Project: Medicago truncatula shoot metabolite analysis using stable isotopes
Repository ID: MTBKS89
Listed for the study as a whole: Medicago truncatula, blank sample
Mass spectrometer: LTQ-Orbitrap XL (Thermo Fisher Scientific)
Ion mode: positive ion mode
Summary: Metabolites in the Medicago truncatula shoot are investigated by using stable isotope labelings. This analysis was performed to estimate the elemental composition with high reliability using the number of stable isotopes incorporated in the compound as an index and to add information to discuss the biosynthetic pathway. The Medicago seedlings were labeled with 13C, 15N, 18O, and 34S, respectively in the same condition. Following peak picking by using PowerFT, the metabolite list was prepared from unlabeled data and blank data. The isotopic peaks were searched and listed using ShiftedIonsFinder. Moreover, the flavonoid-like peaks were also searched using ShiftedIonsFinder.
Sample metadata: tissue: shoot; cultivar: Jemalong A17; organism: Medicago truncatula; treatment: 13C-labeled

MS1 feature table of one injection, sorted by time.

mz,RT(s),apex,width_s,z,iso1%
348.148,904,2.2e5,9,-,-
184.003,904,1.2e5,64,-,-
172.107,908,6.6e5,6,-,-
120.081,908,3.2e5,6,-,-
167.090,908,2.7e5,6,-,-
325.157,912,2.3e5,19,-,-
324.153,912,2.2e5,11,-,-
319.110,912,1.3e5,10,-,-
323.150,912,1.2e5,19,-,-
426.247,913,2.4e5,7,-,-
574.300,913,1.9e5,6,-,-
427.250,913,1.9e5,9,-,-
582.326,913,1.7e5,7,-,-
575.303,913,1.6e5,7,-,-
428.253,913,1.6e5,9,1,34
583.330,913,1.4e5,7,-,-
581.323,913,1.2e5,7,-,-
431.202,913,1.2e5,6,-,-
462.207,913,1.2e5,7,-,-
124.094,914,3.4e5,8,-,-
495.191,914,2.0e5,7,-,-
149.060,914,1.7e5,8,-,-
123.091,914,1.5e5,8,-,-
167.084,914,1.2e5,8,-,-
488.167,916,5.0e5,7,1,26
496.194,916,2.6e5,7,-,-
497.198,916,2.3e5,8,1,22
345.070,917,3.5e5,12,1,16
475.233,917,2.1e5,9,-,-
468.209,917,2.0e5,9,-,-
474.229,917,1.9e5,9,-,-
476.236,917,1.9e5,9,-,-
469.212,917,1.8e5,7,-,-
477.239,917,1.7e5,9,-,-
467.206,917,1.6e5,9,-,-
470.216,917,1.4e5,9,-,-
473.226,917,1.4e5,9,-,-
471.219,917,1.3e5,9,-,-
466.202,917,1.2e5,7,-,-
174.116,919,1.3e5,12,-,-
319.153,920,5.0e5,8,-,-
325.112,920,2.0e5,10,-,-
324.108,920,2.0e5,10,-,-
326.115,920,1.8e5,10,-,-
327.118,920,1.2e5,10,-,-
320.156,922,5.7e5,8,-,-
321.160,922,4.5e5,8,-,-
355.150,922,3.8e5,8,-,-
318.150,922,3.4e5,8,-,-
322.163,922,2.7e5,10,-,-
474.211,922,2.4e5,8,-,-
473.208,922,2.1e5,10,-,-
317.146,922,2.1e5,8,-,-
356.154,922,2.0e5,8,-,-
323.166,922,1.9e5,8,-,-
475.215,922,1.7e5,8,-,-
472.205,922,1.7e5,8,-,-
357.157,922,1.4e5,8,-,-
323.105,922,1.3e5,10,-,-
348.233,922,1.3e5,10,-,-
195.088,923,5.6e5,45,-,-
230.139,925,1.6e5,10,-,-
201.095,927,3.6e5,6,-,-
243.183,927,1.8e5,10,2,16
202.099,929,3.4e5,10,-,-
203.102,929,2.4e5,10,-,-
204.105,929,1.6e5,12,-,-
207.115,929,1.5e5,12,-,-
205.109,929,1.5e5,8,-,-
208.119,929,1.4e5,10,-,-
222.074,929,1.4e5,10,-,-
206.112,929,1.4e5,10,-,-
227.161,929,1.3e5,10,-,-
240.181,931,4.2e5,10,1,11
195.123,931,2.1e5,12,1,9
526.248,931,1.2e5,10,-,-
525.245,931,1.2e5,10,-,-
195.088,933,5.7e5,79,-,-
171.149,933,3.9e5,40,-,-
102.034,933,2.9e5,83,-,-
237.087,933,2.7e5,8,-,-
126.055,938,2.1e5,9,1,5
323.119,940,3.2e5,11,-,-
322.116,940,1.8e5,11,-,-
356.154,942,4.1e5,8,-,-
357.157,942,2.6e5,8,-,-
358.161,942,2.1e5,8,-,-
368.194,942,1.6e5,8,-,-
377.133,942,1.6e5,8,-,-
369.198,942,1.5e5,8,-,-
359.164,942,1.5e5,8,-,-
367.191,942,1.3e5,8,-,-
360.167,942,1.3e5,8,-,-
366.187,942,1.2e5,8,-,-
361.171,942,1.2e5,8,-,-
406.239,944,2.3e5,10,1,9
405.235,944,1.9e5,10,-,-
401.132,946,4.6e5,9,-,-
225.135,948,5.8e5,9,-,-
224.132,948,5.3e5,9,-,-
223.128,948,4.2e5,9,-,-
222.125,948,3.1e5,9,-,-
400.128,948,2.7e5,9,-,-
307.093,948,1.9e5,17,-,-
308.096,948,1.9e5,17,-,-
399.125,948,1.8e5,9,-,-
250.127,948,1.4e5,9,-,-
347.186,948,1.4e5,9,-,-
346.182,948,1.4e5,9,-,-
242.100,948,1.4e5,9,-,-
309.100,950,1.5e5,17,-,-
310.103,950,1.4e5,17,1,12
291.184,955,3.8e5,11,-,-
290.180,955,2.0e5,9,-,-
220.082,963,4.0e5,8,1,16
224.095,963,2.4e5,10,-,-
223.092,963,1.7e5,10,-,-
265.136,967,5.2e5,8,-,-
261.626,967,4.3e5,8,-,-
264.132,967,4.3e5,8,-,-
261.124,967,3.7e5,8,-,-
182.081,967,2.4e5,11,-,-
262.127,967,2.4e5,8,-,-
260.622,967,2.3e5,8,-,-
327.106,967,2.1e5,11,-,-
260.180,967,2.1e5,8,-,-
263.129,967,2.0e5,8,-,-
181.579,967,1.9e5,11,1,11
169.080,967,1.8e5,11,-,-
259.177,967,1.7e5,8,-,-
326.103,967,1.6e5,11,-,-
168.077,967,1.6e5,11,-,-
170.573,967,1.6e5,11,-,-
161.567,967,1.6e5,11,-,-
161.066,967,1.5e5,13,-,-
243.154,967,1.3e5,11,-,-
170.071,967,1.3e5,11,-,-
242.150,967,1.2e5,8,-,-
417.160,969,5.6e5,8,-,-
416.156,969,4.9e5,8,-,-
415.153,969,4.7e5,8,-,-
414.150,969,3.3e5,8,-,-
413.146,969,2.6e5,8,-,-
412.143,969,1.7e5,6,-,-
363.179,971,2.0e5,10,-,-
364.183,971,2.0e5,10,-,-
365.186,971,1.7e5,10,-,-
362.176,973,1.9e5,10,-,-
485.359,973,1.7e5,6,-,-
361.172,973,1.4e5,10,-,-
302.197,973,1.2e5,10,-,-
135.102,975,4.9e5,6,-,-
228.123,975,3.0e5,9,-,-
243.183,975,2.5e5,12,-,-
229.127,975,1.3e5,9,-,-
170.563,979,2.3e5,8,-,-
345.223,980,6.6e5,10,-,-
317.191,980,4.7e5,8,-,-
397.118,980,4.3e5,6,-,-
303.175,980,3.5e5,8,-,-
322.147,980,3.4e5,10,-,-
302.172,980,3.1e5,8,-,-
171.065,980,2.4e5,8,-,-
344.219,980,1.7e5,10,-,-
402.124,980,1.7e5,8,-,-
301.168,980,1.7e5,8,-,-
396.115,980,1.6e5,8,-,-
395.112,980,1.3e5,6,-,-
161.091,980,1.3e5,16,-,-
316.188,980,1.3e5,8,-,-
423.114,980,1.2e5,10,-,-
163.098,982,4.1e5,16,-,-
164.102,983,5.9e5,18,-,-
165.105,983,5.4e5,16,-,-
158.081,983,3.1e5,18,-,-
162.095,983,2.4e5,18,-,-
160.088,983,2.2e5,16,-,-
159.085,983,1.8e5,16,-,-
256.851,983,1.4e5,7,3,36
209.159,985,1.9e5,14,-,-
210.163,985,1.7e5,18,-,-
208.156,985,1.2e5,18,-,-
344.175,987,2.4e5,10,-,-
345.178,987,2.1e5,10,-,-
343.171,987,1.6e5,10,-,-
338.155,987,1.5e5,10,-,-
337.151,987,1.3e5,10,-,-
505.240,991,1.9e5,9,1,22
445.175,998,1.2e5,13,-,-
323.088,1000,6.6e5,10,1,17
186.957,1000,3.7e5,10,-,-
345.070,1000,3.4e5,13,1,14
363.179,1000,2.6e5,10,-,-
365.186,1000,2.5e5,10,-,-
366.189,1000,2.3e5,10,-,-
158.962,1000,1.8e5,13,-,-
367.192,1000,1.5e5,10,-,-
362.175,1002,2.6e5,15,-,-
364.182,1002,2.5e5,10,-,-
361.172,1002,2.4e5,19,-,-
232.980,1002,1.2e5,10,-,-
333.169,1004,5.3e5,8,-,-
334.172,1004,4.5e5,8,-,-
332.165,1004,4.3e5,8,-,-
335.175,1004,2.7e5,8,-,-
331.162,1004,2.2e5,8,-,-
338.124,1004,1.5e5,8,-,-
337.121,1004,1.3e5,8,-,-
339.127,1004,1.2e5,8,-,-
256.084,1004,1.2e5,13,-,-
330.159,1004,1.2e5,8,-,-
102.034,1009,3.1e5,40,-,-
360.168,1009,2.2e5,17,-,-
359.165,1009,1.9e5,17,-,-
132.004,1009,1.3e5,296,-,-
358.162,1011,1.6e5,17,-,-
377.195,1011,1.3e5,11,-,-
284.207,1015,5.6e5,11,1,13
239.149,1015,2.3e5,9,-,-
256.176,1015,1.5e5,11,-,-
184.003,1015,1.2e5,77,-,-
256.851,1017,1.3e5,9,3,56
384.773,1017,1.3e5,9,-,-
354.217,1022,5.1e5,9,-,-
342.176,1022,5.1e5,11,1,13
353.213,1022,4.8e5,9,-,-
352.210,1022,3.7e5,11,-,-
359.172,1022,3.0e5,9,-,-
358.169,1022,2.9e5,11,-,-
505.240,1022,2.8e5,9,1,23
355.220,1022,2.8e5,9,-,-
347.132,1022,2.7e5,11,1,15
351.207,1022,2.4e5,11,-,-
357.165,1022,1.9e5,11,-,-
350.203,1022,1.5e5,11,-,-
360.175,1022,1.4e5,11,-,-
356.162,1022,1.3e5,11,-,-
170.120,1022,1.2e5,9,-,-
376.179,1024,1.7e5,9,-,-
158.003,1027,2.3e5,230,1,5
284.161,1027,1.4e5,9,-,-
308.131,1033,4.7e5,9,-,-
307.127,1033,3.8e5,9,-,-
309.134,1033,2.7e5,9,-,-
306.124,1033,2.0e5,9,-,-
368.158,1035,2.2e5,9,-,-
367.154,1035,1.9e5,9,-,-
238.111,1035,1.6e5,9,-,-
239.114,1035,1.5e5,9,-,-
369.161,1035,1.4e5,9,-,-
366.151,1035,1.3e5,9,-,-
355.114,1035,1.2e5,9,-,-
167.013,1038,4.6e5,78,1,6
353.135,1038,2.8e5,11,-,-
354.138,1038,1.3e5,11,-,-
401.159,1042,1.2e5,10,-,-
307.169,1046,1.6e5,9,1,31
647.300,1047,5.9e5,6,-,-
649.307,1047,5.8e5,6,-,-
336.117,1047,5.3e5,10,-,-
340.131,1047,4.9e5,10,1,6
646.297,1047,4.8e5,6,-,-
650.310,1047,4.5e5,6,1,50
361.200,1047,4.4e5,10,-,-
362.203,1047,4.4e5,8,-,-
360.197,1047,3.8e5,8,-,-
652.256,1047,3.7e5,6,-,-
298.131,1047,3.7e5,10,-,-
653.259,1047,3.6e5,6,-,-
654.262,1047,3.4e5,6,-,-
198.061,1047,3.4e5,10,-,-
651.252,1047,3.3e5,6,-,-
299.135,1047,2.9e5,10,-,-
645.293,1047,2.9e5,6,-,-
197.560,1047,2.9e5,10,-,-
297.128,1047,2.9e5,10,-,-
329.155,1047,2.8e5,10,-,-
335.114,1047,2.8e5,10,2,67
198.563,1047,2.7e5,10,-,-
655.266,1047,2.5e5,6,1,57
363.207,1047,2.4e5,10,1,7
238.074,1047,2.4e5,10,-,-
344.238,1047,2.1e5,8,-,-
359.193,1047,2.1e5,10,-,-
237.070,1047,2.0e5,10,-,-
650.249,1047,1.9e5,6,-,-
199.065,1047,1.9e5,10,-,-
239.077,1047,1.9e5,10,-,-
334.614,1047,1.8e5,8,-,-
300.138,1047,1.8e5,10,-,-
343.235,1047,1.8e5,8,-,-
644.290,1047,1.7e5,6,-,-
197.058,1047,1.6e5,10,-,-
132.056,1047,1.5e5,10,-,-
296.125,1047,1.5e5,10,-,-
649.246,1047,1.4e5,6,-,-
240.080,1047,1.4e5,10,-,-
133.059,1047,1.3e5,10,-,-
113.096,1047,1.2e5,8,-,-
268.082,1050,2.1e5,9,1,24
251.106,1052,1.4e5,10,-,-
252.110,1052,1.3e5,10,-,-
363.179,1057,3.4e5,11,-,-
364.183,1057,2.8e5,11,-,-
362.176,1057,2.4e5,11,-,-
365.186,1057,1.6e5,11,-,-
361.172,1057,1.6e5,11,-,-
513.202,1059,1.4e5,11,-,-
184.003,1061,1.3e5,20,-,-
356.168,1067,5.5e5,8,-,-
214.157,1067,4.0e5,8,1,13
209.140,1067,3.4e5,8,1,20
198.104,1067,3.1e5,5,-,-
355.165,1067,3.1e5,8,-,-
360.181,1067,3.0e5,8,-,-
345.131,1067,2.0e5,8,1,34
395.233,1067,1.9e5,6,-,-
394.230,1067,1.8e5,6,-,-
396.236,1067,1.7e5,6,-,-
393.226,1067,1.6e5,6,-,-
386.203,1067,1.5e5,8,1,29
354.161,1067,1.4e5,8,-,-
392.223,1067,1.2e5,6,-,-
562.265,1068,2.1e5,7,-,-
582.297,1068,2.0e5,6,-,-
561.262,1068,1.9e5,7,-,-
563.269,1068,1.8e5,7,1,48
581.294,1068,1.6e5,6,-,-
583.301,1068,1.4e5,7,-,-
293.161,1068,1.2e5,9,-,-
580.291,1068,1.2e5,6,-,-
240.201,1068,1.2e5,9,-,-
579.287,1068,1.2e5,7,-,-
573.267,1068,1.2e5,7,1,56
289.050,1070,2.0e5,12,1,13
241.204,1070,2.0e5,7,-,-
560.259,1070,1.4e5,7,-,-
242.208,1070,1.4e5,7,-,-
192.084,1070,1.2e5,8,-,-
418.218,1071,5.9e5,7,-,-
209.111,1071,5.4e5,8,-,-
199.108,1071,5.3e5,8,-,-
195.094,1071,4.5e5,8,-,-
417.215,1071,3.9e5,7,-,-
208.108,1071,3.9e5,8,-,-
420.225,1071,3.6e5,7,1,16
206.095,1071,3.6e5,8,1,13
146.060,1071,3.2e5,8,-,-
416.211,1071,2.7e5,7,-,-
194.091,1071,2.5e5,8,-,-
193.088,1071,1.6e5,8,-,-
415.208,1071,1.4e5,7,-,-
159.092,1071,1.3e5,8,-,-
144.081,1071,1.2e5,8,-,-
585.325,1072,6.5e5,7,1,21
580.309,1072,4.3e5,7,-,-
592.349,1072,3.7e5,7,-,-
591.346,1072,3.3e5,7,-,-
593.352,1072,3.0e5,7,1,58
590.342,1072,2.5e5,7,-,-
579.305,1072,2.3e5,6,-,-
589.339,1072,2.1e5,7,-,-
588.335,1072,1.5e5,7,-,-
401.210,1074,2.2e5,9,-,-
400.207,1074,1.9e5,9,-,-
601.262,1074,1.7e5,7,1,44
399.204,1074,1.5e5,7,-,-
396.255,1075,5.8e5,7,-,-
395.252,1075,5.1e5,7,-,-
397.258,1075,4.5e5,7,-,-
394.248,1075,3.6e5,7,-,-
393.245,1075,2.2e5,7,-,-
398.262,1075,2.2e5,7,-,-
414.198,1075,1.5e5,8,-,-
402.214,1075,1.5e5,7,-,-
397.171,1075,1.2e5,8,1,28
379.160,1075,1.2e5,6,1,30
135.102,1077,2.4e5,11,-,-
420.182,1079,1.5e5,9,-,-
421.185,1079,1.2e5,9,1,45
264.108,1081,4.8e5,9,1,27
268.122,1081,1.3e5,9,-,-
267.118,1081,1.3e5,9,-,-
353.135,1082,2.3e5,9,-,-
354.138,1082,1.2e5,9,-,-
376.179,1082,1.2e5,8,-,-
328.234,1084,3.6e5,8,1,17
300.202,1084,2.5e5,10,1,16
286.197,1084,1.4e5,8,-,-
415.202,1088,1.5e5,10,-,-
416.205,1088,1.3e5,10,1,45
414.198,1088,1.2e5,10,-,-
426.234,1091,1.5e5,9,-,-
409.208,1091,1.2e5,9,-,-
316.212,1093,4.4e5,9,1,15
428.170,1093,1.5e5,9,-,-
343.187,1095,3.5e5,9,1,18
513.202,1095,1.9e5,9,-,-
251.096,1095,1.5e5,9,-,-
252.100,1095,1.5e5,9,-,-
